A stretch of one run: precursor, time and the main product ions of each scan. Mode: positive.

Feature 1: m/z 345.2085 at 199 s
(251.1294,999)
(223.1311,974)
(110.0276,904)
(229.1323,544)
(70.0118,373)
(163.0435,282)
(214.1034,260)
(104.9896,226)
(178.1056,153)
(252.1379,113)
(183.1208,111)
(164.0449,108)
(186.1069,105)
(224.1344,104)
(112.0430,100)
(129.0629,95)
(244.1412,90)
(230.1358,90)

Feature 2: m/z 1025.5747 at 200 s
(827.4347,999)
(1025.5757,666)
(828.4370,536)
(583.3217,340)
(682.3934,323)
(781.4681,322)
(782.4709,203)
(683.3970,163)
(584.3236,139)
(455.2588,128)
(829.4459,108)
(555.3339,85)
(197.1014,77)
(653.4017,74)
(472.2339,73)
(926.5015,73)
(654.4034,69)
(344.1686,67)

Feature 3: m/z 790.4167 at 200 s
(383.2185,999)
(790.4162,984)
(229.1306,632)
(384.2220,278)
(286.1584,272)
(233.1046,206)
(530.2902,202)
(261.1045,186)
(408.1860,123)
(230.1321,113)
(120.0395,112)
(562.2621,83)
(245.1075,81)
(155.0466,79)
(217.1074,67)
(627.3530,67)
(252.1148,56)
(337.2112,56)

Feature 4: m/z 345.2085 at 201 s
(110.0281,999)
(223.1310,615)
(251.1280,612)
(70.0116,298)
(178.1028,263)
(163.0425,258)
(229.1322,250)
(214.1024,199)
(104.9891,170)
(130.0479,157)
(111.0322,141)
(116.0284,127)
(224.1359,124)
(244.1430,123)
(217.1133,113)
(234.1015,109)
(86.0472,108)
(183.1205,99)

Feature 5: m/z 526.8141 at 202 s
(229.1313,999)
(230.1338,211)
(70.0120,144)
(86.0474,107)
(376.2075,97)
(313.6745,94)
(398.7386,94)
(441.7603,86)
(169.1024,82)
(183.1178,74)
(342.1889,60)
(155.0493,59)
(171.0826,58)
(442.2560,57)
(393.2261,56)
(410.2425,52)
(336.1889,50)
(524.3326,49)

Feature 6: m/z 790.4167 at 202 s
(790.4190,999)
(383.2195,871)
(229.1312,617)
(286.1598,191)
(233.1067,172)
(530.2957,148)
(562.2619,138)
(384.2247,126)
(261.1034,120)
(120.0397,119)
(136.0395,108)
(155.0477,103)
(230.1330,82)
(230.0892,63)
(365.2092,63)
(505.2493,59)
(337.2155,59)
(481.1963,56)

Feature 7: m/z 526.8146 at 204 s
(229.1315,999)
(441.7582,170)
(230.1343,127)
(70.0116,73)
(86.0485,71)
(523.3287,70)
(398.7356,65)
(325.1977,60)
(336.1890,57)
(169.1005,49)
(399.2408,49)
(101.0602,46)
(404.7202,46)
(136.0365,45)
(337.0902,44)
(171.0795,41)
(183.1186,41)
(314.1743,40)

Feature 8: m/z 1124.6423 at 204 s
(926.5043,999)
(781.4647,539)
(1124.6445,515)
(927.5098,505)
(583.3233,326)
(782.4682,213)
(928.5098,131)
(472.2347,126)
(584.3221,122)
(653.4039,106)
(344.1699,94)
(342.1682,89)
(455.2608,70)
(585.3280,63)
(654.4064,53)
(783.4626,52)
(682.3973,41)
(929.5120,37)

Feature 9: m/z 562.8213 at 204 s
(344.1689,999)
(171.1176,712)
(455.2590,615)
(227.0799,526)
(199.0810,511)
(342.1681,322)
(229.0957,283)
(199.1164,282)
(472.2852,253)
(245.1040,217)
(456.2624,198)
(292.1482,187)
(70.0120,186)
(326.1537,180)
(555.3309,179)
(427.2593,169)
(72.0279,159)
(217.1102,154)

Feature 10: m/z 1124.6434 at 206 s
(926.5037,999)
(1124.6454,540)
(927.5081,530)
(781.4651,496)
(583.3228,443)
(782.4688,237)
(455.2607,154)
(928.5152,147)
(472.2365,114)
(584.3272,99)
(342.1705,98)
(344.1675,98)
(653.4021,86)
(783.4705,64)
(585.3297,56)
(555.3279,52)
(454.2229,52)
(909.4787,41)

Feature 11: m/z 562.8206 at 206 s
(344.1686,999)
(227.0783,920)
(171.1177,711)
(455.2610,703)
(342.1706,546)
(199.0802,460)
(472.2856,417)
(245.1065,321)
(199.1165,310)
(229.0962,275)
(427.2647,274)
(217.1087,271)
(555.3262,259)
(345.1725,220)
(292.1475,209)
(326.1564,188)
(70.0120,182)
(118.0443,172)

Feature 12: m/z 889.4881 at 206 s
(383.2187,999)
(627.3508,404)
(889.4892,226)
(229.1309,224)
(384.2226,201)
(628.3521,154)
(263.1209,116)
(286.1586,106)
(245.1063,105)
(217.1102,93)
(360.1776,75)
(399.1941,69)
(530.2964,62)
(235.1214,48)
(790.4218,42)
(385.2281,34)
(230.1337,34)
(507.2559,33)

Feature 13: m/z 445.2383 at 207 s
(136.0375,999)
(229.1329,675)
(155.0475,343)
(235.1226,281)
(217.1094,260)
(383.2174,244)
(245.1059,201)
(286.1603,198)
(70.0123,189)
(399.1929,183)
(246.1079,109)
(120.0409,95)
(263.1217,89)
(441.2038,87)
(230.1367,77)
(287.1615,70)
(116.0259,69)
(110.0289,59)

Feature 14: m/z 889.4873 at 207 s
(383.2191,999)
(627.3508,348)
(229.1312,261)
(889.4895,201)
(384.2219,201)
(628.3514,129)
(217.1090,111)
(245.1082,98)
(263.1190,95)
(360.1828,90)
(286.1569,85)
(235.1201,46)
(399.1931,45)
(530.2957,45)
(155.0470,44)
(230.1343,39)
(385.2215,34)
(790.4208,32)

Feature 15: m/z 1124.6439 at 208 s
(926.5044,999)
(1124.6427,521)
(781.4631,473)
(927.5081,438)
(583.3223,349)
(928.5121,205)
(782.4644,175)
(344.1693,124)
(455.2527,101)
(653.4033,91)
(472.2417,81)
(584.3246,81)
(783.4634,70)
(342.1664,59)
(585.3284,54)
(555.3291,50)
(654.3984,45)
(682.4008,43)

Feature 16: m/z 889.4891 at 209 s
(383.2186,999)
(627.3514,405)
(229.1329,288)
(628.3538,173)
(889.4880,171)
(384.2207,168)
(217.1084,141)
(245.1066,105)
(399.1951,105)
(286.1576,99)
(360.1779,76)
(629.3610,61)
(230.1344,55)
(263.1191,52)
(235.1248,52)
(365.2123,43)
(790.4074,38)
(261.1039,38)

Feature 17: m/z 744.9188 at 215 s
(229.1317,999)
(437.1945,626)
(169.1027,401)
(338.1212,364)
(409.1991,262)
(550.2852,160)
(607.3105,131)
(438.2061,107)
(261.0962,96)
(625.3848,85)
(247.0953,68)
(339.1222,68)
(686.4054,66)
(197.1016,63)
(230.1312,63)
(367.2215,61)
(217.1002,60)
(530.2922,59)

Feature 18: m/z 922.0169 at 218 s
(922.0150,999)
(245.0908,165)
(360.1794,35)
(583.3235,27)
(453.2491,27)
(136.0367,24)
(639.3642,24)
(173.1085,24)

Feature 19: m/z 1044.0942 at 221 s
(245.0918,999)
(827.4378,527)
(583.3241,314)
(828.4376,205)
(246.0955,176)
(584.3160,112)
(1032.6173,93)
(926.5057,91)
(829.4493,82)
(373.1589,78)
(342.1697,75)
(455.2635,54)
(355.1496,53)
(585.3248,53)
(865.4740,53)
(638.3489,51)
(1033.6101,50)
(472.2877,48)

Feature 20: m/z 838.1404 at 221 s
(245.0915,999)
(583.3146,359)
(653.3562,328)
(584.3264,189)
(827.4353,170)
(246.0961,161)
(453.2365,151)
(342.1752,145)
(828.4401,138)
(296.1836,131)
(638.3490,131)
(86.0476,129)
(625.3666,110)
(340.1460,99)
(455.2610,84)
(654.3638,73)
(199.0865,65)
(101.0248,64)

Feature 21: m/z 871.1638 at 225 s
(344.1696,999)
(583.3210,471)
(653.3643,395)
(227.0797,211)
(453.2387,206)
(584.3280,193)
(345.1753,165)
(199.0775,152)
(654.3701,142)
(340.1502,135)
(638.3539,130)
(545.7925,121)
(229.0922,118)
(247.1078,113)
(342.1674,108)
(455.2684,98)
(245.1032,95)
(635.3478,92)

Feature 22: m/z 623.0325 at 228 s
(623.0331,999)
(540.0036,838)
(477.9846,339)
(558.0159,283)
(455.9794,178)
(475.9892,176)
(393.9621,156)
(413.9691,108)
(415.9638,97)
(541.0046,80)
(331.9413,72)
(351.9479,56)
(457.9750,47)
(289.9276,43)
(353.9428,41)
(478.9877,38)
(559.0180,37)
(269.9187,36)

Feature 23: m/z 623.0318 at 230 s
(623.0318,999)
(540.0030,797)
(477.9847,308)
(558.0138,251)
(475.9879,146)
(393.9606,140)
(455.9827,111)
(415.9631,107)
(541.0068,90)
(413.9693,87)
(331.9398,71)
(351.9485,59)
(289.9244,47)
(457.9775,45)
(478.9858,38)
(329.9438,37)

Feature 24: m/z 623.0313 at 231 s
(623.0322,999)
(540.0022,800)
(558.0137,297)
(477.9832,276)
(393.9595,198)
(475.9878,184)
(455.9810,127)
(413.9674,122)
(415.9632,114)
(541.0067,94)
(331.9379,83)
(351.9471,75)
(289.9247,49)
(353.9438,42)
(478.9818,41)
(457.9784,40)
(333.9380,40)

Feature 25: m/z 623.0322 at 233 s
(623.0324,999)
(540.0036,820)
(477.9841,336)
(558.0145,306)
(393.9613,168)
(475.9885,159)
(455.9810,147)
(541.0061,104)
(413.9691,103)
(415.9647,99)
(331.9408,66)
(351.9457,63)
(289.9251,63)
(457.9772,50)
(353.9429,40)
(333.9376,38)

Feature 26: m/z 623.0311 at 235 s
(623.0324,999)
(540.0029,720)
(477.9848,274)
(558.0139,259)
(475.9879,183)
(455.9801,153)
(393.9592,150)
(413.9695,112)
(415.9641,107)
(541.0051,81)
(331.9402,64)
(351.9454,56)
(457.9756,43)
(373.9529,40)
(287.9285,38)
(289.9278,38)
(559.0178,37)

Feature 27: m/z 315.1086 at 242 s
(149.0247,999)
(104.9887,333)
(194.9715,168)
(150.0271,116)
(98.9294,110)
(212.9842,74)
(176.9576,54)
(116.9445,53)
(134.9597,49)
(123.0393,45)
(197.9420,44)
(292.9696,36)
(84.0325,33)
(115.9635,31)
(117.0295,31)
(152.9693,31)
(167.0876,30)
(158.9711,29)

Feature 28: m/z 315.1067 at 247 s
(149.0239,999)
(104.9888,370)
(194.9711,150)
(98.9297,121)
(176.9576,98)
(116.9455,94)
(150.0275,77)
(105.9938,55)
(115.0442,45)
(256.9433,44)
(274.9577,37)
(152.9719,35)
(105.0261,35)
(110.0285,33)
(70.0120,31)
(242.0575,30)
(215.9609,28)

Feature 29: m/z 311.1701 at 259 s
(209.0911,999)
(153.0205,157)
(191.0785,149)
(237.0904,133)
(210.0954,107)
(111.0015,103)
(163.0803,47)
(181.0194,47)
(188.9359,42)
(149.0234,42)
(181.0906,41)
(125.0185,40)
(238.0924,31)
(219.0777,25)
(193.0591,23)
(211.0987,23)
(255.1009,21)
(107.0041,20)

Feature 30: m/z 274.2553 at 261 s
(274.2565,999)
(256.2431,224)
(88.0278,131)
(106.0445,128)
(102.0468,71)
(230.2235,69)
(257.2445,45)
(98.9309,41)
(134.8824,39)
(116.9449,37)
(166.9896,35)
(212.9838,32)
(71.0320,31)
(190.9383,30)

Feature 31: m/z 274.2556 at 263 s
(274.2553,999)
(256.2444,273)
(98.9299,113)
(106.0414,108)
(88.0269,79)
(134.9599,77)
(102.0472,59)
(230.2258,50)
(177.0593,47)
(212.2118,41)
(194.9742,40)
(117.8705,37)
(116.9446,36)
(176.9610,35)
(86.0132,33)

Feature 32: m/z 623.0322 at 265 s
(623.0324,999)
(540.0033,771)
(477.9841,313)
(558.0143,273)
(475.9872,158)
(393.9600,128)
(455.9794,104)
(413.9682,95)
(541.0053,95)
(415.9623,93)
(331.9416,65)
(351.9487,46)
(478.9835,37)
(125.9508,33)

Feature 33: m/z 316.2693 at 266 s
(149.0244,999)
(104.9897,315)
(95.0393,136)
(81.0205,102)
(147.0845,99)
(150.0267,89)
(194.9711,89)
(134.9604,84)
(152.9723,83)
(245.2055,83)
(83.0367,77)
(109.0582,77)
(133.0647,71)
(107.0426,63)
(252.9493,63)
(274.9553,62)
(119.0462,60)
(175.1164,58)

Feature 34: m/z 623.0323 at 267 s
(623.0319,999)
(540.0033,725)
(477.9839,308)
(558.0151,250)
(475.9875,175)
(393.9620,165)
(455.9816,149)
(415.9650,103)
(541.0038,90)
(413.9699,89)
(331.9407,73)
(351.9474,54)
(457.9748,48)
(289.9245,47)
(559.0200,38)

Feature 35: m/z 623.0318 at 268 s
(623.0320,999)
(540.0038,804)
(477.9827,267)
(558.0146,262)
(475.9871,149)
(455.9819,140)
(393.9609,120)
(413.9698,113)
(415.9658,108)
(541.0059,89)
(331.9395,77)
(351.9475,67)
(457.9778,66)
(289.9244,42)
(559.0201,42)
(478.9819,38)

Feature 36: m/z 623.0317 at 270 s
(623.0320,999)
(540.0028,733)
(558.0159,278)
(477.9832,266)
(393.9593,153)
(455.9831,138)
(475.9877,129)
(541.0032,94)
(413.9696,92)
(331.9384,82)
(415.9616,76)
(351.9482,62)
(291.9199,45)
(269.9181,36)
(457.9803,35)

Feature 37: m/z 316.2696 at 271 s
(149.0241,999)
(104.9895,384)
(150.0307,154)
(194.9726,139)
(116.9451,121)
(95.0402,91)
(98.9294,87)
(152.9752,72)
(81.0169,64)
(141.0913,60)
(176.9605,57)
(82.0236,52)
(133.0623,51)
(105.9925,50)
(151.0280,47)
(109.0602,46)
(274.9552,44)
(155.1101,44)

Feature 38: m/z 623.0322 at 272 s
(623.0312,999)
(540.0021,693)
(477.9833,296)
(558.0142,284)
(475.9875,171)
(455.9814,167)
(393.9614,155)
(415.9639,115)
(413.9687,107)
(541.0062,82)
(331.9397,74)
(289.9263,59)
(351.9474,56)
(457.9780,48)
(353.9448,45)
(559.0178,42)
(478.9780,42)

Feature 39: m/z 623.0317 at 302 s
(623.0317,999)
(540.0031,867)
(477.9848,307)
(558.0139,261)
(475.9893,174)
(393.9611,151)
(455.9823,144)
(415.9640,124)
(541.0048,107)
(413.9692,94)
(331.9395,68)
(351.9467,64)
(333.9356,53)
(457.9749,48)
(478.9863,45)
(289.9244,45)
(559.0112,41)
(291.9253,38)

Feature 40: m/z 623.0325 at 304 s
(623.0322,999)
(540.0020,836)
(477.9831,311)
(558.0118,309)
(475.9886,176)
(455.9819,166)
(413.9696,140)
(541.0068,132)
(393.9585,132)
(415.9632,113)
(331.9393,69)
(351.9485,69)
(290.9089,39)
(478.9797,38)
(269.9156,38)
(395.9565,35)
(287.9337,35)

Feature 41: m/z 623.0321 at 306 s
(623.0317,999)
(540.0037,693)
(558.0153,278)
(477.9838,249)
(475.9874,171)
(455.9819,146)
(393.9623,131)
(415.9644,111)
(541.0070,97)
(413.9675,96)
(331.9396,75)
(351.9486,66)
(457.9787,58)
(559.0196,40)
(353.9428,39)

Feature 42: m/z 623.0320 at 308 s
(623.0334,999)
(540.0030,892)
(477.9837,350)
(558.0153,294)
(475.9891,166)
(393.9608,155)
(455.9797,128)
(415.9656,110)
(413.9694,108)
(541.0045,90)
(331.9394,72)
(289.9277,49)
(457.9750,47)
(351.9479,45)
(333.9346,41)
(290.9093,37)

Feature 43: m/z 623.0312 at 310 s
(623.0321,999)
(540.0042,726)
(477.9833,287)
(558.0145,258)
(475.9875,163)
(455.9803,137)
(393.9598,129)
(415.9618,99)
(413.9696,86)
(331.9418,71)
(541.0115,69)
(289.9261,53)
(351.9463,52)
(457.9769,45)
(478.9829,38)
(353.9447,33)

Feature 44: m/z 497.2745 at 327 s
(497.2758,999)
(441.2058,217)
(104.9479,90)
(186.9660,87)
(128.9159,55)
(442.2243,50)
(309.1252,48)

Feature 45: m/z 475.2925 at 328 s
(251.0259,999)
(363.1604,841)
(307.0930,752)
(364.1633,248)
(308.1002,129)
(252.0305,106)
(186.9652,75)
(473.3434,74)
(228.9563,53)
(419.2258,52)
(381.1802,38)
(184.8600,34)
(104.9463,31)

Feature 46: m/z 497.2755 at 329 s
(497.2732,999)
(441.2073,381)
(442.2144,83)
(128.9135,75)
(184.8641,40)
(186.9653,36)

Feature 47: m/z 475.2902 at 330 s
(307.0930,999)
(251.0257,932)
(363.1606,879)
(364.1611,226)
(252.0302,178)
(473.3417,173)
(308.0970,163)
(419.2273,75)
(228.9662,51)
(365.1704,41)
(420.2334,32)
(104.9486,25)
(174.9899,22)
(166.9726,21)

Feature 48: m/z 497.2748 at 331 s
(497.2769,999)
(441.2117,338)
(186.9640,66)
(104.9474,61)
(385.1437,37)
(166.9776,35)

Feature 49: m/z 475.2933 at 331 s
(307.0938,999)
(363.1611,987)
(251.0258,815)
(364.1647,202)
(308.0967,176)
(252.0315,130)
(419.2254,61)
(309.0996,50)
(473.3392,47)
(147.0808,37)
(91.0074,33)
(420.2377,28)
(365.1708,25)
(269.0385,21)

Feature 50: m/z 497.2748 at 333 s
(497.2759,999)
(441.2106,269)
(104.9479,93)
(442.2143,51)
(443.2140,23)
(343.2133,20)
(186.9663,16)

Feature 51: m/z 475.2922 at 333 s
(307.0940,999)
(363.1608,860)
(251.0256,740)
(364.1662,205)
(308.0978,161)
(252.0292,109)
(419.2252,64)
(473.3404,42)
(365.1689,26)
(325.1055,25)
(253.0264,25)
(269.0383,24)
(309.0995,23)

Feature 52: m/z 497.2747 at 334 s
(497.2753,999)
(441.2102,231)
(442.2159,51)
(385.1456,27)
(104.9487,24)
(443.2140,16)
(244.9425,12)
(365.1637,10)
(116.9534,8)
(387.1566,8)
(309.0983,8)
(273.1385,7)
(108.9918,7)
(186.9732,7)

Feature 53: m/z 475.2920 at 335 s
(307.0939,999)
(363.1610,896)
(251.0254,842)
(308.0979,192)
(364.1640,169)
(252.0282,88)
(419.2279,72)
(269.0399,23)
(309.1017,22)

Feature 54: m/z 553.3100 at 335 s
(363.1614,999)
(307.0942,488)
(419.2272,250)
(251.0263,199)
(364.1633,181)
(420.2298,79)
(308.0961,71)
(475.2900,65)
(228.9602,42)
(252.0244,28)
(476.2934,28)
(497.2716,28)
(365.1685,25)

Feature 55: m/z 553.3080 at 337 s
(363.1610,999)
(307.0936,427)
(419.2274,267)
(364.1624,212)
(251.0263,156)
(420.2298,104)
(475.2892,90)
(308.1006,66)
(228.9589,56)
(365.1669,33)
(128.9158,30)
(147.0836,25)
(550.6224,25)
(252.0249,24)
(304.9583,23)
(476.2914,23)
(497.2841,22)
(104.9489,21)

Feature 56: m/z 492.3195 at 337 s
(363.1598,999)
(307.0928,657)
(251.0255,458)
(419.2296,379)
(441.2148,150)
(364.1646,132)
(308.0977,132)
(128.9134,101)
(420.2328,100)
(184.8607,96)
(186.9671,75)
(381.1685,62)
(475.2975,57)
(123.0034,56)
(107.9222,46)
(104.9492,45)
(268.9762,44)

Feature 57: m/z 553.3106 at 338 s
(363.1593,999)
(307.0934,522)
(419.2257,334)
(364.1626,298)
(228.9603,122)
(251.0248,90)
(475.2955,77)
(550.6283,64)
(365.1687,63)
(308.1048,51)
(252.0292,45)
(420.2267,44)
(78.9715,40)
(186.9635,37)
(304.9573,34)
(551.6361,32)
(309.1024,30)
(381.1780,29)

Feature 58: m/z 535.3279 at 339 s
(497.2745,999)
(363.1635,620)
(307.0930,456)
(441.2121,196)
(419.2249,191)
(498.2778,164)
(251.0290,153)
(228.9584,142)
(364.1651,134)
(308.0996,75)
(184.8581,64)
(420.2320,64)
(475.2892,60)
(533.3945,49)
(476.3024,43)
(515.3109,42)

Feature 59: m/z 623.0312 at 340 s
(623.0313,999)
(540.0020,854)
(477.9838,345)
(558.0132,332)
(475.9887,210)
(393.9599,157)
(455.9828,121)
(541.0040,110)
(413.9682,98)
(415.9639,98)
(331.9387,83)
(457.9777,81)
(228.9580,53)
(351.9482,53)
(478.9847,50)
(289.9281,48)
(395.9562,46)
(373.9512,45)

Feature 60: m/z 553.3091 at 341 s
(363.1600,999)
(307.0920,535)
(364.1656,317)
(419.2288,242)
(251.0260,187)
(228.9617,142)
(420.2332,122)
(550.6254,109)
(308.1058,85)
(222.9403,75)
(551.6295,65)
(104.9497,54)
(186.9714,52)
(475.2888,51)

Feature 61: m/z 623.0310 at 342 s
(623.0310,999)
(540.0031,987)
(558.0145,325)
(477.9846,318)
(455.9824,154)
(393.9610,153)
(475.9863,127)
(331.9388,120)
(413.9711,114)
(541.0059,109)
(415.9614,88)
(457.9764,70)
(228.9615,62)
(351.9484,50)
(559.0215,49)

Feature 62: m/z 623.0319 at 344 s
(623.0307,999)
(540.0034,825)
(477.9843,381)
(558.0139,303)
(475.9860,178)
(393.9601,160)
(455.9817,158)
(415.9643,152)
(541.0034,126)
(413.9710,111)
(331.9412,67)
(351.9491,49)
(353.9448,47)
(478.9874,47)
(329.9445,42)
(289.9273,40)
(228.9582,37)
(457.9800,37)

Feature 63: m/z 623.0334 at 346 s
(623.0325,999)
(540.0031,804)
(477.9827,314)
(558.0124,292)
(455.9805,173)
(475.9878,167)
(393.9660,154)
(413.9704,127)
(541.0052,111)
(415.9647,93)
(351.9500,78)
(331.9375,70)
(559.0159,64)
(457.9783,63)
(228.9605,53)
(353.9402,48)
(289.9280,40)
(247.9133,39)

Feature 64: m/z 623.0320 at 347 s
(623.0323,999)
(540.0031,808)
(477.9851,280)
(558.0124,240)
(475.9897,207)
(393.9608,167)
(455.9805,160)
(331.9384,106)
(415.9674,87)
(413.9674,86)
(287.9313,81)
(540.9998,66)
(353.9442,54)
(457.9771,53)
(289.9251,46)
(351.9492,42)
(416.9542,36)

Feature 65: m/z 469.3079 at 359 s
(469.3078,999)
(184.8609,112)
(104.9476,42)
(186.9671,42)
(80.8996,31)
(138.9415,28)
(228.9621,27)
(185.8567,25)
(224.8559,25)
(166.9798,25)

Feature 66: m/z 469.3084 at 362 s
(469.3084,999)
(184.8582,228)
(104.9479,143)
(242.8274,96)
(202.8713,56)
(222.8725,52)

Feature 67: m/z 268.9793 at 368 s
(104.9483,999)
(128.9162,113)
(186.9686,101)
(107.9227,53)
(144.9061,53)

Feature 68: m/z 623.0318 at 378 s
(623.0316,999)
(540.0026,751)
(477.9849,262)
(558.0129,237)
(393.9624,143)
(475.9885,139)
(455.9802,124)
(413.9688,117)
(415.9640,113)
(541.0056,102)
(184.8600,94)
(331.9399,81)
(457.9754,48)
(478.9737,41)
(416.9512,40)
(352.9331,40)

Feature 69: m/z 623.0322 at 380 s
(623.0310,999)
(540.0035,775)
(558.0140,318)
(477.9825,267)
(475.9887,210)
(415.9672,142)
(393.9595,127)
(413.9663,124)
(455.9837,101)
(331.9383,97)
(541.0029,91)
(351.9440,80)
(184.8582,69)
(493.9975,47)
(559.0151,44)
(478.9749,40)
(457.9753,38)

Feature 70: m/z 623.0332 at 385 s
(623.0329,999)
(540.0045,747)
(477.9840,363)
(558.0162,232)
(475.9855,153)
(393.9604,126)
(413.9686,112)
(415.9648,112)
(541.0046,106)
(455.9791,94)
(184.8598,89)
(331.9376,50)
(289.9240,50)
(353.9461,47)
(311.9327,46)
(351.9474,43)
(287.9252,37)

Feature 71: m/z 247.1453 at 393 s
(124.0466,999)
(148.0514,242)
(184.8594,201)
(104.9483,102)
(125.0496,101)
(107.0159,87)
(107.9228,82)
(80.8958,77)
(82.8951,59)
(149.0474,52)

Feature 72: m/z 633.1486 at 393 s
(633.1513,999)
(184.8588,274)
(329.2280,137)
(346.7788,89)
(185.8587,82)
(284.7998,66)
(104.9489,63)
(209.9145,63)
(631.4822,47)
(347.7672,44)
(357.0563,44)
(268.8797,36)
(286.7956,35)
(301.0223,35)
(330.2300,34)
(106.9239,34)
(351.2054,33)

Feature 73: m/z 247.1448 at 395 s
(124.0473,999)
(148.0519,222)
(184.8587,156)
(107.9236,99)
(125.0517,93)
(189.0823,77)
(107.0171,68)
(80.8979,55)

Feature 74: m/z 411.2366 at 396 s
(329.2295,999)
(184.8602,542)
(330.2343,206)
(104.9478,170)
(185.8537,112)
(409.2472,77)
(179.0396,63)
(124.9817,56)
(179.0764,55)

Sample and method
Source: Akkermansia muciniphila
Mass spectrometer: impact HD
Study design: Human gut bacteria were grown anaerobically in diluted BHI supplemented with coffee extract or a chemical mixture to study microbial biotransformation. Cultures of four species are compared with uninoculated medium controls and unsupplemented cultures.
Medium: diluted BHI
Setting: anaerobic
Time: 48 h
Treatment: coffee extract
Strain: ATCC BAA-835
Extract: 50% methanol-water
Study: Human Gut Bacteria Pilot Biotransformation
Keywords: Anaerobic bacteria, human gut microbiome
